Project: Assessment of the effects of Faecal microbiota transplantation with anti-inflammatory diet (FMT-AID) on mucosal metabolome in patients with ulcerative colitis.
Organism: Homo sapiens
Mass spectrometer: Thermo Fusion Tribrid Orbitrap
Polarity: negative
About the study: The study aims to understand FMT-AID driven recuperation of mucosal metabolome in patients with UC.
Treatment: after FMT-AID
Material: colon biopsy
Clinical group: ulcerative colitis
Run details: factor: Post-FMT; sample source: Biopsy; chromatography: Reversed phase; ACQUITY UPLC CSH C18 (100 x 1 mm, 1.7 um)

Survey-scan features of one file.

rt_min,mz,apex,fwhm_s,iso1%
9.24,211.1341,5.1e4,9,-
9.24,415.2711,4.3e4,7,-
9.24,197.9633,3.1e4,10,-
9.24,197.0205,3.0e4,12,-
9.24,203.1289,2.2e4,14,-
9.24,294.9538,1.9e4,62,-
9.24,188.9864,1.9e4,33,-
9.24,134.8647,1.6e4,14,-
9.24,362.9415,1.5e4,88,-
9.24,195.0664,1.4e4,17,-
9.24,251.9766,1.3e4,7,-
9.27,227.1291,1.7e5,10,11
9.27,289.1063,9.6e4,5,-
9.27,278.1533,8.8e4,5,-
9.27,169.0870,7.7e4,19,-
9.27,145.9235,4.4e4,289,-
9.27,197.8081,4.3e4,12,-
9.27,174.0021,3.4e4,10,-
9.27,195.8110,3.2e4,12,-
9.27,259.1554,2.8e4,10,-
9.27,297.1707,2.6e4,25,-
9.27,162.8392,2.2e4,9,-
9.27,199.8051,1.9e4,12,-
9.27,160.8421,1.9e4,12,-
9.27,357.1927,1.5e4,42,-
9.27,166.0146,1.4e4,14,-
9.29,417.1905,2.4e5,7,19
9.29,249.1136,2.2e5,9,15
9.29,187.1340,1.6e5,9,-
9.29,399.2032,1.5e5,9,-
9.29,385.1796,1.4e5,9,-
9.29,431.2296,1.3e5,7,-
9.29,367.2133,1.2e5,9,20
9.29,437.2166,1.1e5,7,-
9.29,331.1921,1.1e5,7,-
9.29,409.2239,8.9e4,10,-
9.29,319.1167,5.7e4,5,-
9.29,221.1185,4.8e4,9,-
9.29,345.2289,4.0e4,9,-
9.29,405.2056,3.3e4,16,-
9.29,201.1497,2.7e4,12,-
9.29,434.1807,2.6e4,5,-
9.29,255.1215,1.8e4,10,-
9.29,307.0225,1.8e4,16,-
9.29,300.1690,1.5e4,9,-
9.29,91.0049,1.4e4,38,-
9.32,272.1871,2.5e5,7,12
9.32,466.2093,1.6e5,7,-
9.32,439.1901,1.3e5,7,-
9.32,411.2396,9.8e4,7,-
9.32,535.1653,8.9e4,10,-
9.32,294.1846,6.6e4,7,-
9.32,371.2445,5.3e4,19,-
9.32,301.1658,3.0e4,12,-
9.32,279.1242,2.9e4,18,-
9.32,403.2709,2.6e4,9,-
9.35,383.2443,2.1e5,14,21
9.35,658.1732,1.1e5,7,38
9.35,682.1503,6.9e4,7,-
9.35,73.3520,6.2e4,7,-
9.35,632.1735,6.1e4,7,-
9.35,650.1399,5.5e4,7,-
9.35,271.1553,5.3e4,12,-
9.35,179.1076,4.0e4,9,-
9.35,153.8685,3.9e4,19,-
9.35,728.1565,3.9e4,7,-
9.35,432.2244,2.5e4,12,-
9.35,155.8655,2.3e4,19,-
9.35,676.1637,1.7e4,7,-
9.35,415.2335,1.6e4,10,-
9.38,436.1954,2.0e5,7,-
9.38,239.0924,1.9e5,7,-
9.38,409.1765,1.6e5,5,-
9.38,487.1928,1.4e5,7,-
9.38,189.1282,1.1e5,7,-
9.38,495.1696,5.4e4,9,-
9.38,177.0918,5.3e4,7,-
9.38,327.2182,4.3e4,56,-
9.38,207.0662,3.4e4,9,-
9.38,397.2208,2.8e4,14,-
9.38,469.1540,2.5e4,11,-
9.38,426.2139,2.4e4,9,-
9.41,233.1181,1.3e5,9,-
9.41,357.0618,5.6e4,18,-
9.41,209.0817,5.1e4,7,-
9.41,301.2020,2.9e4,9,-
9.41,526.2946,1.7e4,9,-
9.44,335.2228,1.5e5,7,15
9.44,389.2101,1.4e5,7,-
9.44,317.2122,1.2e5,7,-
9.44,416.2293,1.1e5,7,-
9.44,453.1588,8.7e4,7,-
9.44,393.2284,6.8e4,16,-
9.44,195.1024,5.2e4,11,-
9.44,239.0596,3.5e4,16,-
9.44,235.0975,3.2e4,18,-
9.44,100.9348,3.2e4,35,-
9.44,464.1835,3.1e4,7,-
9.44,238.0720,3.0e4,12,-
9.47,420.2678,2.2e5,7,-
9.47,227.0479,1.7e5,7,-
9.47,241.1444,1.5e5,7,-
9.47,330.1744,1.4e5,9,18
9.47,223.1338,8.5e4,9,-
9.47,229.0450,6.1e4,7,-
9.47,488.2378,4.2e4,11,-
9.47,293.1799,4.1e4,31,-
9.47,130.9454,3.6e4,16,-
9.47,307.1550,2.6e4,7,-
9.50,128.9495,2.4e5,18,-
9.50,686.4216,1.5e5,9,48
9.50,700.4374,1.4e5,9,29
9.50,256.1918,1.2e5,5,-
9.50,504.2024,1.1e5,11,-
9.50,672.4059,8.6e4,9,-
9.50,105.0624,8.1e4,7,-
9.50,464.2765,7.9e4,9,-
9.50,509.3000,6.6e4,9,-
9.50,450.2624,4.1e4,9,-
9.50,185.1181,4.1e4,14,-
9.50,714.4525,3.6e4,7,-
9.50,640.4005,3.4e4,9,-
9.50,390.2394,3.3e4,7,-
9.50,193.9737,2.7e4,9,-
9.50,459.2622,2.4e4,12,-
9.50,148.9187,2.1e4,255,-
9.50,263.1284,1.5e4,9,-
9.50,514.2851,1.4e4,23,-
9.53,459.2029,1.3e5,7,-
9.53,191.1075,1.2e5,11,-
9.53,215.1651,9.6e4,9,-
9.53,269.1396,5.5e4,23,-
9.53,285.1708,2.7e4,21,-
9.53,100.9350,2.4e4,35,-
9.53,341.1603,1.5e4,7,-
9.56,331.1916,1.7e5,9,-
9.56,207.1389,1.4e5,7,-
9.56,315.1815,1.1e5,9,-
9.56,163.0762,2.6e4,14,-
9.56,130.9411,2.1e4,12,-
9.56,309.1020,1.6e4,70,-
9.59,397.2600,2.1e5,14,24
9.59,343.0727,2.0e5,58,21
9.59,377.1586,1.5e5,7,-
9.59,195.1390,1.5e5,7,-
9.59,356.1718,1.5e5,5,-
9.59,393.1017,1.3e5,7,-
9.59,429.1511,1.0e5,5,-
9.59,257.0766,9.6e4,7,-
9.59,355.1767,6.7e4,7,-
9.62,378.1540,1.4e5,7,-
9.62,506.3254,7.4e4,19,30
9.62,209.1546,5.2e4,9,-
9.62,337.1661,3.5e4,12,-
9.62,448.3076,3.3e4,9,-
9.62,299.1867,2.6e4,45,-
9.62,445.2213,2.5e4,7,-
9.62,369.1748,1.8e4,67,-
9.64,401.1951,2.0e5,7,-
9.64,558.3340,1.1e5,14,22
9.64,280.0828,1.0e5,5,-
9.64,233.1183,7.9e4,7,-
9.64,325.2015,7.7e4,7,-
9.64,369.1843,6.1e4,7,-
9.64,433.1333,5.4e4,7,-
9.64,396.2035,4.0e4,7,-
9.64,585.3530,3.2e4,18,-
9.64,217.1445,2.8e4,12,-
9.64,279.1602,2.7e4,28,-
9.64,508.3413,2.5e4,16,-
9.64,251.1653,2.2e4,11,-
9.64,640.2937,2.2e4,16,-
9.64,734.5546,1.4e4,14,-
9.67,447.2370,2.2e5,7,-
9.67,636.3505,1.4e5,16,34
9.67,169.1232,8.8e4,7,-
9.67,415.2264,8.3e4,9,-
9.67,361.2389,8.1e4,7,-
9.67,343.2282,7.6e4,7,-
9.67,244.1378,6.3e4,9,-
9.67,591.3198,5.1e4,7,-
9.67,317.2123,4.6e4,11,-
9.67,702.4867,4.5e4,7,-
9.67,307.1917,4.5e4,7,-
9.67,411.2759,3.9e4,9,-
9.67,329.1971,3.4e4,17,-
9.67,654.3087,2.9e4,16,-
9.67,853.5815,2.6e4,12,-
9.67,165.0555,2.1e4,33,-
9.67,528.2645,2.1e4,89,-
9.67,704.3382,2.0e4,9,-
9.67,805.5799,2.0e4,19,-
9.67,464.3151,1.5e4,9,-
9.70,450.2996,2.4e5,14,21
9.70,449.1742,2.3e5,5,-
9.70,255.1603,1.6e5,9,-
9.70,451.2708,1.2e5,7,-
9.70,393.2288,1.1e5,7,-
9.70,441.2498,9.0e4,7,-
9.70,427.1590,6.9e4,16,-
9.70,593.3355,6.6e4,7,-
9.70,259.1916,4.4e4,9,-
9.70,267.1602,4.2e4,37,-
9.70,326.2341,2.7e4,12,-
9.70,418.2452,1.7e4,11,-
9.70,355.1953,1.6e4,12,-
9.73,381.2652,1.5e5,12,23
9.73,255.1214,1.1e5,7,-
9.73,283.2434,9.5e4,16,22
9.73,229.1810,7.2e4,11,-
9.73,397.1872,7.0e4,9,-
9.73,235.1340,5.9e4,25,-
9.73,321.0629,5.2e4,7,-
9.73,357.2650,4.0e4,18,-
9.73,247.1705,4.0e4,11,-
9.73,295.1555,3.2e4,12,-
9.73,287.1868,3.0e4,23,-
9.73,718.4416,2.5e4,14,-
9.73,425.3032,2.1e4,7,-
9.76,435.2655,9.4e4,7,-
9.76,430.3183,2.0e4,7,-
9.79,249.1498,1.9e5,7,-
9.79,431.1850,1.4e5,5,-
9.79,375.2181,5.2e4,11,-
9.82,213.1496,1.8e5,7,-
9.82,595.3513,5.5e4,7,-
9.82,616.2855,4.3e4,16,-
9.82,237.1497,3.1e4,9,-
9.82,273.2075,2.1e4,23,-
9.82,116.9306,2.1e4,12,-
9.85,580.2357,1.6e5,16,29
9.85,488.3152,1.5e5,14,30
9.85,359.2231,1.0e5,16,24
9.85,678.4865,6.5e4,21,39
9.85,173.4676,5.9e4,23,-
9.85,538.2690,4.6e4,14,-
9.85,304.2241,3.6e4,7,-
9.85,631.4746,3.2e4,9,-
9.85,624.2972,3.0e4,10,-
9.85,120.0772,2.5e4,12,-
9.85,565.2879,2.3e4,10,-
9.85,339.2178,2.1e4,16,-
9.85,313.2019,2.0e4,30,-
9.85,540.2657,1.9e4,12,-
9.85,120.0786,1.8e4,7,-
9.88,439.2083,1.5e5,16,27
9.88,311.1855,1.2e5,7,-
9.88,339.2096,9.9e4,14,28
9.88,269.1759,9.1e4,9,-
9.88,351.1816,8.4e4,10,-
9.88,451.1642,7.5e4,18,28
9.88,349.2387,7.0e4,14,29
9.88,629.4562,6.1e4,14,46
9.88,490.1670,5.9e4,12,-
9.88,433.1915,4.5e4,16,-
9.88,401.1642,4.1e4,16,-
9.88,399.2214,3.8e4,14,-
9.88,75.8088,3.7e4,14,-
9.88,417.2140,2.5e4,14,-
9.88,179.0349,1.6e4,35,-
9.88,381.1926,1.6e4,9,-
9.91,319.2281,2.3e5,16,22
9.91,193.9917,1.2e5,159,-
9.91,313.0787,1.0e5,5,-
9.91,303.2198,6.1e4,18,-
9.91,690.3969,5.8e4,14,61
9.91,259.2433,5.0e4,14,-
9.91,75.8081,4.8e4,16,-
9.91,532.2896,4.4e4,9,-
9.91,389.0687,4.4e4,5,-
9.91,403.2107,4.0e4,18,-
9.91,432.1615,3.9e4,23,-
9.91,422.1331,3.4e4,14,-
9.91,281.1761,3.0e4,28,-
9.91,448.1565,2.6e4,14,-
9.91,706.3921,2.3e4,9,-
9.91,418.1821,1.9e4,10,-
9.94,303.2230,2.3e5,12,28
9.94,303.2252,1.9e5,10,29
9.94,241.1446,7.9e4,16,-
9.94,287.2231,7.7e4,34,-
9.94,255.2331,6.8e4,7,-
9.94,275.1690,6.0e4,28,-
9.94,343.2129,5.3e4,13,-
9.94,337.1331,4.0e4,7,-
9.94,315.2177,3.5e4,21,-
9.94,419.1540,2.3e4,9,-
9.94,312.9930,2.0e4,82,-
9.94,670.4734,1.8e4,18,-
9.94,182.0459,1.6e4,111,-
9.94,850.5625,1.5e4,20,-
9.97,243.1966,2.3e5,9,-
9.97,201.1495,1.4e5,11,-
9.97,334.0912,1.1e5,5,-
9.97,238.0722,4.6e4,7,-
9.97,388.2109,2.9e4,16,-
9.97,245.1760,2.6e4,27,-
9.97,595.2900,2.6e4,98,-
9.97,327.1643,2.2e4,170,-
9.97,303.2518,2.2e4,12,-
9.97,197.1181,2.1e4,11,-
9.97,574.4979,1.7e4,18,-
9.97,369.1748,1.7e4,44,-
9.97,285.1264,1.7e4,58,-
9.97,123.0087,1.7e4,96,-
10.00,345.1686,2.1e5,7,-
10.00,339.1669,1.7e5,9,-
10.00,313.1649,1.6e5,144,18
10.00,293.1614,1.5e5,5,-
10.00,278.0824,9.1e4,7,-
10.00,265.1575,9.0e4,137,-
10.00,337.2388,8.0e4,30,20
10.00,282.0983,4.9e4,9,-
10.00,365.1408,4.5e4,62,-
10.00,666.3971,4.5e4,7,-
10.00,307.1546,3.0e4,23,-
10.00,199.0975,2.8e4,26,-
10.00,253.1810,2.7e4,16,-
10.00,231.1754,2.6e4,12,-
10.00,265.1810,2.4e4,18,-
10.00,209.0667,1.8e4,87,-
10.00,474.2636,1.5e4,7,-
10.00,127.0148,1.5e4,49,-
10.00,466.1670,1.5e4,9,-
10.00,738.5412,1.4e4,21,-
10.03,325.2382,6.2e4,26,-
10.03,453.3340,6.1e4,7,-
10.03,383.1767,5.6e4,11,-
10.03,400.3071,3.1e4,7,-
10.03,381.2270,2.5e4,18,-
10.03,583.4743,2.4e4,7,-
10.03,307.1918,2.0e4,12,-
10.06,437.2915,1.9e5,11,-
10.06,239.1653,1.8e5,7,-
10.06,264.0879,1.7e5,7,-
10.06,255.1967,9.9e4,12,-
10.06,485.0694,9.4e4,5,-
10.06,347.2206,8.9e4,12,-
10.06,229.1810,6.1e4,23,-
10.06,427.1643,5.8e4,12,-
10.06,363.2546,4.1e4,7,-
10.06,513.3915,3.9e4,7,-
10.06,385.1736,3.6e4,9,-
10.06,295.1916,2.2e4,27,-
10.06,311.1795,2.2e4,33,-
10.06,429.1598,2.1e4,9,-
10.06,495.3336,1.8e4,16,-
10.06,786.5676,1.7e4,37,-
10.06,145.0869,1.4e4,38,-
10.06,447.1442,1.3e4,11,-
10.09,829.5815,2.3e5,51,-
10.09,271.1917,1.5e5,7,-
10.09,283.1916,7.9e4,11,-
10.09,852.5782,6.2e4,49,53
10.09,815.5553,4.6e4,38,-
10.09,322.1663,4.6e4,9,-
10.09,341.2335,4.6e4,20,-
10.09,435.2751,3.7e4,11,-
10.09,737.5385,3.2e4,56,-
10.09,402.3593,2.9e4,7,-
10.09,477.3230,2.2e4,12,-
10.09,818.5502,1.8e4,23,-
10.12,257.1760,2.4e5,7,-
10.12,265.0833,1.8e5,9,-
10.12,645.3404,1.3e5,7,40
10.12,247.1705,1.0e5,7,-
10.12,483.3334,8.3e4,7,-
10.12,347.1997,5.2e4,12,-
10.12,268.1708,4.2e4,11,-
10.12,733.5517,4.1e4,47,37
10.12,325.1653,3.7e4,11,-
10.12,801.5504,1.8e4,40,-
10.12,378.2772,1.7e4,16,-
10.15,594.3785,2.3e5,12,31
10.15,257.2123,1.1e5,11,-
10.15,267.1967,9.8e4,9,-
10.15,389.2373,8.7e4,14,-
10.15,475.2683,8.1e4,5,-
10.15,377.2104,4.5e4,9,-
10.15,408.1615,4.4e4,14,-
10.15,388.1560,3.5e4,7,-
10.15,459.2734,3.2e4,9,-
10.15,662.3664,1.6e4,7,-
10.15,299.1601,1.6e4,48,-
10.18,315.1966,2.6e5,10,20
10.18,221.1547,2.0e5,5,-
10.18,566.3473,6.7e4,16,33
10.18,830.5846,6.2e4,52,-
10.18,239.0674,5.3e4,12,-
10.18,414.3231,3.5e4,12,-
10.18,462.2998,2.9e4,12,-
10.18,102.9335,2.2e4,35,-
10.18,83.0638,1.4e4,17,-
10.18,677.5255,1.2e4,14,-
10.18,83.1744,1.2e4,9,-
10.21,441.2499,1.6e5,14,22
10.21,349.2000,6.8e4,7,-
10.21,516.2948,4.1e4,9,-
10.21,777.5503,3.8e4,42,-
10.21,83.0630,3.8e4,33,-
